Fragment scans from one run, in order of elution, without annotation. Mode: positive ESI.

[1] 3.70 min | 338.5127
110.0695(100)
111.0424(8)
120.0775(30)
122.0700(8)
123.0762(7)
128.0696(17)
129.1004(43)
130.0495(10)
130.0845(9)
130.1049(8)
132.0793(6)
136.0742(17)
143.1162(35)
146.0802(9)
147.0738(19)
147.1105(15)
158.0612(7)
159.0903(9)
169.0764(8)
170.0591(7)
170.0811(9)
171.1123(6)
199.0837(7)
203.1147(6)
217.1322(9)
233.1276(12)
244.1286(31)
244.1672(12)

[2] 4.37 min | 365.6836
110.0695(100)
116.0685(26)
120.0796(63)
128.0701(17)
129.1012(24)
130.0500(20)
147.0747(17)
147.1120(21)
155.0814(14)
166.0541(23)
167.0827(52)
183.1499(17)
184.0970(21)
185.1653(31)
199.1080(44)
213.1606(26)
217.1324(20)
223.1579(18)
226.1173(19)
226.1555(15)
235.1175(15)
244.1659(48)
245.1277(20)
245.1689(25)
251.1491(50)
263.1053(20)
272.1884(28)
330.1980(23)

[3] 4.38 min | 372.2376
102.0529(10)
104.0510(11)
129.1009(10)
130.0851(5)
147.1117(17)
167.0814(72)
168.0847(6)
185.0918(34)
215.0848(11)
217.1333(21)
226.1546(10)
233.0950(34)
243.0793(5)
244.1652(100)
245.1291(9)
245.1487(12)
245.1669(11)
261.0900(4)
279.1974(11)
340.1315(4)
372.2373(38)

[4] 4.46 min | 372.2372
112.0852(3)
115.0848(1)
157.1072(1)
159.0916(5)
167.0812(2)
183.1487(2)
188.0702(7)
205.0970(3)
214.1440(2)
223.1566(2)
225.1701(2)
242.1969(1)
244.1649(3)
253.1652(3)
270.1917(2)
271.1847(2)
279.1973(28)
279.6989(8)
280.1992(2)
288.2031(1)
342.7124(3)
343.2149(2)
363.7236(6)
364.2261(2)
372.2370(100)

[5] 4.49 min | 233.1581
99.0849(14)
112.0846(47)
115.0828(11)
117.9328(12)
130.0648(52)
131.1165(13)
132.0782(35)
138.1261(11)
142.0656(17)
146.0592(20)
157.1087(44)
158.0828(11)
159.0921(100)
160.0775(11)
160.0948(34)
169.0750(16)
170.0629(14)
174.1339(31)
183.1465(22)
184.1244(14)
188.0700(45)
215.0619(18)
222.1595(23)
223.1187(11)
225.1700(44)
227.1844(13)
229.2282(15)
233.1602(70)

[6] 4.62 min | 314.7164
114.0895(100)
115.0920(7)
142.0848(93)
143.0882(7)
150.1276(7)
171.1490(9)
185.1644(28)
188.1756(25)
196.1322(9)
213.1594(49)
214.1626(6)
220.1679(8)
227.1759(5)
301.2583(15)

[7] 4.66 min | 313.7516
114.0897(90)
115.0930(6)
142.0851(100)
143.0884(6)
150.1290(4)
171.1493(6)
185.1645(20)
188.1753(27)
196.1328(11)
213.1593(55)
214.1625(4)
220.1673(9)
227.1749(8)
301.2594(13)
313.7515(20)

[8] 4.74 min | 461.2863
98.0581(14)
110.0697(45)
126.0537(15)
169.1333(56)
170.1364(5)
178.1334(7)
195.1128(4)
197.1281(52)
198.1310(6)
223.1550(26)
229.1539(14)
251.1497(22)
263.1385(94)
264.1416(18)
360.1914(100)
361.1936(21)
362.1969(4)
459.2602(14)
461.2841(6)

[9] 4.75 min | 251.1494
95.0591(9)
97.0743(9)
98.0582(10)
103.0520(12)
110.0697(18)
112.0851(28)
114.1003(5)
115.0522(31)
115.0844(16)
117.0559(26)
118.0626(6)
120.0793(8)
130.0637(100)
131.0672(9)
132.0788(30)
142.0632(32)
143.0706(10)
144.0427(6)
146.0573(7)
157.1071(8)
158.0845(6)
159.0925(41)
160.0754(34)
170.0600(27)
183.1478(9)
202.0865(13)
225.1702(13)
242.1970(9)

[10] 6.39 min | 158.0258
95.9725(14)
98.9467(14)
100.9403(17)
102.0447(17)
104.9991(12)
107.9965(20)
108.0568(24)
112.0199(100)
112.9700(13)
113.0135(14)
113.9619(13)
114.0417(17)
115.0521(54)
116.9770(15)
118.0631(34)
121.9700(15)
123.0775(13)
126.9655(16)
127.0490(15)
128.0602(88)
129.0703(31)
141.0702(16)
142.0606(14)
143.0710(23)
144.0767(21)
145.0640(17)
154.0627(18)
156.0802(23)

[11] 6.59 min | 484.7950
116.0685(74)
120.0787(41)
127.0844(29)
129.0675(28)
129.1001(26)
132.1011(39)
136.0738(26)
145.0964(44)
147.0790(60)
171.1130(23)
183.1502(25)
197.1257(25)
211.1412(27)
224.1396(27)
225.1228(37)
229.1545(42)
242.1485(71)
244.1308(22)
245.1266(23)
274.1250(23)
297.1869(100)
297.6852(24)
298.1761(32)
345.7119(33)
395.2663(24)
397.2400(35)
422.2595(23)
466.2963(23)

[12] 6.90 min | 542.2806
100.0204(22)
116.0702(30)
120.0784(36)
127.0854(36)
129.0670(30)
133.0588(24)
136.0750(100)
147.0795(62)
155.0803(57)
163.0565(59)
183.1477(51)
187.1074(42)
213.0882(49)
217.1337(45)
224.1388(29)
229.1539(40)
245.1246(41)
277.0995(32)
284.1608(56)
312.1511(34)
337.2211(41)
352.6992(22)
376.2201(23)
399.2020(34)
437.2093(22)
447.2181(30)
473.2731(27)
475.2203(39)

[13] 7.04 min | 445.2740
107.0470(1)
108.0496(1)
112.0853(2)
116.0690(1)
119.0841(6)
129.0685(1)
137.0225(1)
147.0794(15)
148.0825(2)
159.0923(2)
188.0701(3)
205.0980(1)
225.1218(1)
253.1666(1)
286.6876(2)
288.2042(1)
295.6920(4)
296.1967(2)
303.1831(2)
308.1602(6)
309.1647(1)
318.1800(1)
352.2339(11)
352.7348(5)
353.2393(1)
385.2279(1)
409.2687(1)
445.2737(100)

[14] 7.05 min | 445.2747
112.0838(1)
116.0686(1)
119.0840(6)
120.0871(1)
133.0839(1)
137.0228(2)
147.0790(16)
148.0821(1)
159.0909(1)
188.0726(1)
205.0952(1)
225.1233(1)
253.1649(1)
286.6869(2)
295.6906(5)
296.1959(1)
303.1814(1)
308.1602(6)
309.1626(1)
322.7087(1)
352.2338(14)
352.7351(3)
353.2400(1)
367.2474(1)
372.2379(1)
409.2619(1)
441.2938(2)
445.2740(100)

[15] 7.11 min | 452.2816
107.0470(11)
110.0695(3)
112.0850(5)
115.0861(4)
119.0838(36)
121.0913(3)
126.1007(9)
129.0694(3)
132.0779(3)
135.0253(5)
144.0812(4)
146.0654(4)
147.0789(52)
148.0826(8)
159.0914(8)
163.0573(8)
188.0709(7)
205.0963(6)
253.1658(4)
275.1736(4)
293.6960(4)
302.7003(20)
303.1994(6)
359.2424(28)
359.7474(14)
360.2453(3)
423.2820(7)
452.2816(100)

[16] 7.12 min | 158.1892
96.9579(7)
98.9462(7)
100.9418(20)
101.9449(5)
102.0884(6)
103.0497(5)
105.0424(7)
107.9500(6)
108.9617(5)
112.9405(5)
113.9625(5)
115.0495(10)
116.9732(5)
118.9403(5)
120.9671(7)
124.1129(6)
126.0454(6)
128.0612(100)
128.0842(5)
129.0455(6)
129.0665(22)
130.0641(5)
131.9734(7)
133.9462(7)
139.0533(5)
144.0781(5)
155.0594(30)
156.0633(5)

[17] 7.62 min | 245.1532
95.0476(10)
95.0837(13)
97.0263(49)
98.0309(5)
98.0583(5)
99.0414(13)
103.0523(5)
105.0683(29)
107.0465(9)
111.0419(7)
113.0579(11)
115.0536(12)
117.0677(30)
118.0715(6)
120.0798(13)
123.0799(17)
126.0669(6)
128.0602(6)
129.0685(25)
131.0844(31)
140.0783(7)
141.0671(7)
143.0844(8)
154.0740(9)
155.0854(14)
159.0806(19)
183.1172(6)
245.1534(100)

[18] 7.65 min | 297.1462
101.0685(15)
117.0681(23)
120.0485(16)
120.0804(15)
130.0615(18)
131.0475(16)
142.0639(16)
144.0414(25)
145.1001(16)
152.0073(15)
154.9556(18)
166.9109(17)
169.0647(19)
175.0681(15)
186.1041(19)
187.0473(17)
198.8757(26)
205.1019(15)
209.0685(17)
210.0234(15)
219.0840(19)
225.1325(15)
229.1100(20)
257.2475(24)
278.0354(20)
281.1321(20)
282.0517(100)
297.1433(68)

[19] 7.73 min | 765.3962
119.0835(6)
129.1019(5)
147.0791(39)
147.1111(10)
217.1335(12)
226.1547(8)
244.1653(100)
245.1294(10)
245.1675(10)
278.1212(24)
279.1238(4)
391.2351(11)
488.2865(57)
489.2898(15)
765.4000(42)

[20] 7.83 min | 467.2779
119.0838(3)
124.0815(3)
128.0686(4)
129.0696(5)
133.0839(3)
135.0259(6)
147.0808(8)
148.1110(3)
157.0630(7)
163.0574(7)
170.0805(12)
188.0918(10)
202.0878(4)
219.1131(4)
223.1405(3)
244.1289(5)
276.1431(4)
294.0999(6)
301.6819(3)
333.1742(4)
355.7190(11)
356.2222(9)
377.7358(4)
442.2715(3)
450.2835(47)
450.7869(20)
451.2862(5)
467.2781(100)

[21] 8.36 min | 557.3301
101.0582(5)
102.0665(4)
109.0738(7)
116.0801(5)
119.0834(4)
124.0788(8)
129.0923(8)
133.0850(31)
145.0967(7)
146.0936(4)
147.0790(17)
163.0572(4)
165.0776(5)
167.1160(6)
173.1015(5)
175.1152(7)
177.1102(8)
197.1262(5)
215.1391(10)
220.0794(9)
250.0912(4)
260.1598(4)
310.1749(4)
360.1876(6)
477.7580(4)
513.3043(7)
539.3147(7)
557.3307(100)

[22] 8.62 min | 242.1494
95.0456(16)
97.9347(17)
98.0583(100)
103.0546(25)
105.0316(23)
105.0669(49)
110.0558(17)
111.0424(43)
114.0531(18)
115.0519(20)
116.0882(20)
117.0688(34)
117.9569(21)
118.0769(22)
120.0787(40)
140.9481(16)
154.0759(40)
156.9754(16)
159.1200(21)
159.1373(19)
159.9721(18)
160.0737(18)
160.1149(35)
178.0782(17)
180.9314(25)
210.1983(19)
223.1014(17)
239.1955(19)

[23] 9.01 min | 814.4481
147.0755(7)
163.0575(8)
183.1495(4)
211.1439(10)
244.1290(100)
245.1320(12)
262.1256(25)
310.2125(8)
343.1969(5)
440.2492(8)
553.3334(60)
554.3362(18)

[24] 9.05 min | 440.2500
114.9645(5)
116.0696(7)
130.0780(9)
131.9709(6)
132.0100(5)
135.0274(11)
147.0768(20)
163.0578(7)
169.1322(8)
183.1494(8)
197.1278(10)
211.1445(5)
227.1002(7)
229.1544(6)
231.9021(6)
244.1279(100)
245.1344(8)
255.1693(5)
260.1156(5)
297.2428(38)
298.2469(13)
308.1590(8)
326.2086(7)
366.1889(5)
373.1957(6)
432.2500(6)
437.1918(48)
438.1975(10)

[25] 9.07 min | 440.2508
129.0716(4)
130.0473(5)
131.0834(5)
135.0243(5)
147.0759(32)
169.1344(15)
197.1267(9)
227.1019(8)
244.1288(100)
245.1306(13)
437.1937(37)
438.1957(7)

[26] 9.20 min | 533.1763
107.0476(10)
119.0840(55)
132.0550(7)
133.0838(4)
147.0793(100)
148.0826(9)
226.1557(5)

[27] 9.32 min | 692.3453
217.1331(12)
229.1543(100)
230.1578(11)
245.1287(10)
473.2755(24)
474.2790(6)

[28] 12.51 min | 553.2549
111.0431(4)
119.0841(42)
120.0870(12)
133.0630(5)
263.1238(6)
264.1321(4)
398.2040(2)
419.1811(4)
533.2842(2)
553.2556(100)

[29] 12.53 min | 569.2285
107.9637(20)
114.0541(14)
116.0758(15)
119.0787(13)
133.0868(57)
158.9636(45)
177.1125(13)
183.1016(16)
190.1250(17)
191.0151(15)
195.1212(20)
222.9184(13)
226.9509(46)
230.8933(14)
237.0403(13)
237.0868(14)
242.9517(25)
301.2086(31)
302.2083(16)
313.2770(15)
353.0073(13)
371.2305(17)
447.1586(27)
477.1711(22)
479.1705(16)
481.1548(13)
522.2021(18)
569.2296(100)

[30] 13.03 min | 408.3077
95.0318(10)
108.0412(15)
122.0571(12)
123.0664(6)
133.0859(5)
136.0714(14)
137.0776(7)
138.0837(4)
150.0872(16)
151.0953(9)
161.0445(4)
164.1034(15)
178.1208(23)
184.8843(4)
192.1360(6)
195.1211(9)
206.1514(25)
207.1483(6)
221.1745(33)
248.1604(8)
250.1767(100)
251.1808(23)
266.1718(10)

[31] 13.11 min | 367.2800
95.0840(36)
107.9634(16)
108.0766(14)
112.0882(14)
123.0528(20)
129.9848(15)
133.0850(24)
133.1039(22)
135.0015(13)
141.1138(25)
146.0953(15)
146.9615(14)
158.9616(27)
159.9713(15)
162.9047(16)
175.0329(17)
182.8968(24)
184.8889(61)
186.8922(15)
203.0505(18)
246.1260(15)
266.9961(19)
282.2802(14)
285.0106(14)
324.9094(18)
365.1397(21)
365.1654(13)
367.2797(100)

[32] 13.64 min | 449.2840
109.0082(9)
119.0842(7)
133.0859(22)
135.0255(7)
140.9621(7)
155.1039(9)
161.0418(8)
177.1111(8)
180.1395(12)
186.0983(8)
187.9779(13)
208.0575(7)
208.1036(9)
234.0942(10)
239.1465(29)
250.1009(8)
305.1632(9)
312.3146(7)
329.2439(12)
341.3110(7)
381.0692(7)
381.2971(100)
382.3011(37)
383.3104(20)
413.2365(7)
429.2639(10)
445.3099(7)
445.3518(9)

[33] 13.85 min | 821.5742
98.0694(5)
112.0852(31)
119.0841(53)
120.0878(6)
133.0634(5)
141.1120(100)
142.1155(6)
679.4545(4)
681.4708(14)
682.4747(7)
722.4976(12)
723.5008(5)

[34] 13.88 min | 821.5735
98.0694(6)
112.0851(29)
119.0838(54)
120.0876(5)
141.1122(100)
142.1154(6)
146.0951(5)
679.4586(5)
681.4709(15)
682.4754(7)
722.4990(15)
723.5007(7)

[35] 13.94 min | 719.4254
133.0839(1)
158.9632(2)
216.9225(1)
226.9520(5)
227.9553(1)
242.9232(1)
243.9408(1)
265.9571(1)
270.9754(1)
311.9266(1)
320.8625(1)
362.9268(1)
378.9014(1)
442.8717(1)
577.5253(1)
719.4282(100)

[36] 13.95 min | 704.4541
111.0424(2)
119.0838(39)
120.0875(18)
121.0920(2)
129.0530(2)
158.9644(3)
226.9523(12)
362.9273(2)
430.9132(2)
683.4774(4)
704.4568(100)

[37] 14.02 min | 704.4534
111.0420(2)
119.0839(40)
120.0876(15)
135.0784(3)
158.9640(2)
226.9507(10)
362.9256(3)
683.4803(4)
704.4575(100)

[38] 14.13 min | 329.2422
97.0981(9)
98.0653(17)
103.0738(22)
105.0295(11)
107.0842(12)
109.1022(19)
113.0955(9)
114.0356(13)
129.9874(19)
137.0972(9)
149.0624(13)
150.0605(16)
159.0887(8)
163.1549(9)
164.9072(11)
168.8690(9)
171.1137(10)
174.0512(9)
177.0154(12)
193.0992(26)
198.2229(13)
213.0713(9)
285.2765(14)
286.2821(11)
326.3416(12)
326.3800(28)
327.3762(11)
329.2430(100)

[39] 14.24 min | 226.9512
96.9349(34)
97.0992(23)
98.9428(16)
100.9668(18)
104.9518(13)
107.0830(16)
109.9640(37)
113.9378(17)
114.9464(32)
115.9455(13)
115.9572(19)
116.9525(22)
116.9693(16)
122.0560(17)
124.9444(12)
127.9698(15)
128.9599(12)
137.9627(100)
138.9678(11)
139.9598(25)
141.9334(18)
155.9732(16)
158.9677(14)
159.0325(16)
170.9533(11)
181.0972(15)
184.8950(11)
224.1969(10)

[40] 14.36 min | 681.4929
119.0839(12)
129.9862(8)
133.0848(17)
149.0441(9)
158.9636(11)
164.0077(9)
188.1005(7)
207.0306(8)
221.0824(13)
225.0420(8)
226.9506(90)
239.0899(12)
281.0517(12)
295.1046(12)
341.0188(28)
342.0212(10)
355.0704(50)
356.0694(25)
359.0299(23)
400.9849(7)
429.0882(100)
430.0906(20)
431.0864(11)
489.0514(10)
545.4590(7)
551.3323(7)
643.4299(9)
663.4491(9)

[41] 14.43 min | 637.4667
119.0828(5)
158.9641(28)
211.2063(5)
226.9509(100)
227.9529(4)
283.2628(36)
284.2666(8)
294.9386(6)
311.2931(39)
312.2982(6)
362.9267(13)
497.5166(7)

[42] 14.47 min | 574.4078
102.0655(14)
117.0895(12)
129.9860(19)
133.0847(100)
141.1121(8)
144.0758(31)
146.0921(9)
153.1586(9)
158.9659(11)
161.0823(11)
166.0914(11)
177.1130(25)
188.1021(19)
205.1089(9)
216.9215(7)
221.1370(11)
226.9518(43)
232.8986(11)
243.9375(10)
252.1661(8)
265.9608(12)
283.1711(9)
311.2992(7)
371.2266(21)
439.2564(10)
441.3003(7)
569.3082(7)
572.4186(7)

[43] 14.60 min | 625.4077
119.0836(100)
120.0879(5)
129.9876(6)
158.9640(13)
216.9227(6)
218.9170(5)
226.9518(26)
265.9612(5)
352.8998(5)
415.2552(5)
439.2047(9)
440.2044(6)
495.2659(42)
496.2715(13)
551.3257(17)
552.3262(6)
553.3349(5)
607.3880(21)
608.3915(11)
625.4088(5)

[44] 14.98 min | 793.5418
98.0688(5)
112.0851(29)
119.0839(28)
133.0637(7)
141.1121(100)
142.1147(5)
226.9517(4)
239.2370(7)
385.2939(5)
517.3521(6)
519.3658(4)
560.3954(5)
651.4245(8)
652.4277(5)
665.4426(4)
694.4669(23)
695.4694(8)

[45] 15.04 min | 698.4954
119.0835(24)
120.9641(5)
129.0521(6)
158.9644(28)
164.0088(7)
226.9512(100)
239.2363(8)
294.9376(8)
311.2930(22)
312.2963(5)
362.9267(28)
385.2946(7)
430.9131(19)
498.9039(4)
537.4903(5)
559.4703(4)
694.5680(8)
695.5667(5)
696.6508(6)

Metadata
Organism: Photorhabdus
MS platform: impact
Preparation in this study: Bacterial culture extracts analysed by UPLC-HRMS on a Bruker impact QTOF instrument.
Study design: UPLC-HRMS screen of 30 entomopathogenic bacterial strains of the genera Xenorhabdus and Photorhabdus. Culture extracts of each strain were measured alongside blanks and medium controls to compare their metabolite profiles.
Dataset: Xenorhabdus Photorhabdus GoetheUni
Keywords: Xenorhabdus, Photorhabus
Accession: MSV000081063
